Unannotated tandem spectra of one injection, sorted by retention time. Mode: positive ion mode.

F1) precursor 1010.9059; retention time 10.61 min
mz_array <- c(102.129, 577.502, 577.526, 603.527, 876.785, 876.813, 993.809, 1010.902)
intensity_array <- c(34, 2, 17, 10, 11, 9, 2, 100)

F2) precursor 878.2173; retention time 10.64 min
mz_array <- c(265.253, 575.503, 576.506, 577.517, 578.520, 579.533, 580.536, 603.533, 604.536, 860.778)
intensity_array <- c(5, 9, 17, 82, 100, 10, 15, 60, 94, 11)

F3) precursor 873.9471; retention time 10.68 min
mz_array <- c(574.499, 574.588, 575.503, 576.505, 599.502, 600.506, 600.617, 786.595, 856.738, 856.842)
intensity_array <- c(26, 45, 40, 100, 20, 58, 15, 47, 37, 32)

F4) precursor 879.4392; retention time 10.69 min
mz_array <- c(576.504, 577.515, 578.521, 579.525, 580.536, 581.540, 603.533, 604.537, 605.540, 861.780)
intensity_array <- c(14, 40, 86, 100, 16, 14, 15, 60, 74, 4)

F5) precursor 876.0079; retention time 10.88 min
mz_array <- c(575.501, 576.504, 577.519, 578.520, 601.516, 602.523, 602.618, 604.535, 788.604, 858.756)
intensity_array <- c(44, 84, 38, 75, 31, 100, 11, 9, 8, 18)

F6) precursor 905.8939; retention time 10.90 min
mz_array <- c(578.520, 603.533, 604.536, 605.548, 606.551, 607.565, 608.567, 631.564, 632.568, 888.806)
intensity_array <- c(7, 53, 83, 69, 100, 10, 19, 6, 13, 8)

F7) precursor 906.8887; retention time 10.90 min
mz_array <- c(577.517, 603.533, 604.537, 605.542, 606.552, 607.556, 608.567, 609.571, 633.575, 889.810)
intensity_array <- c(17, 21, 66, 90, 86, 100, 13, 14, 18, 7)

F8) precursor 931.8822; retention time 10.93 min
mz_array <- c(602.520, 603.531, 604.535, 629.550, 630.553, 631.566, 632.568, 633.582, 634.584, 914.823)
intensity_array <- c(43, 25, 47, 25, 54, 49, 100, 30, 62, 26)

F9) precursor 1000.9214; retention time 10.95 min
mz_array <- c(88.114, 350.330, 429.384, 579.528, 905.609, 919.598, 965.684, 983.691, 1000.913)
intensity_array <- c(16, 1, 1, 2, 3, 1, 1, 2, 100)

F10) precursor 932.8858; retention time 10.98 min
mz_array <- c(603.533, 604.532, 605.540, 631.561, 632.564, 633.581, 634.588, 635.591, 659.590, 915.842)
intensity_array <- c(84, 15, 19, 52, 26, 100, 13, 45, 18, 13)

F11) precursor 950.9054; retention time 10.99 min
mz_array <- c(88.112, 102.128, 579.545, 599.490, 603.520, 879.730, 879.760, 933.762, 933.819, 950.903)
intensity_array <- c(1, 30, 2, 2, 1, 4, 2, 6, 2, 100)

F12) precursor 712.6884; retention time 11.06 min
mz_array <- c(88.113, 369.341, 370.343, 428.364, 439.382, 467.411, 495.447, 551.486, 615.479, 712.684)
intensity_array <- c(100, 50, 21, 19, 23, 27, 46, 22, 48, 58)

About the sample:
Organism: Homo sapiens
Sample: clinical group: metabolic syndrome; time: visit 4; material: plasma
Dataset: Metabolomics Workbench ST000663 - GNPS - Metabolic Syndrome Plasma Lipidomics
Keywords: Metabolomics Workbench, ST000663, MS analysis
Repository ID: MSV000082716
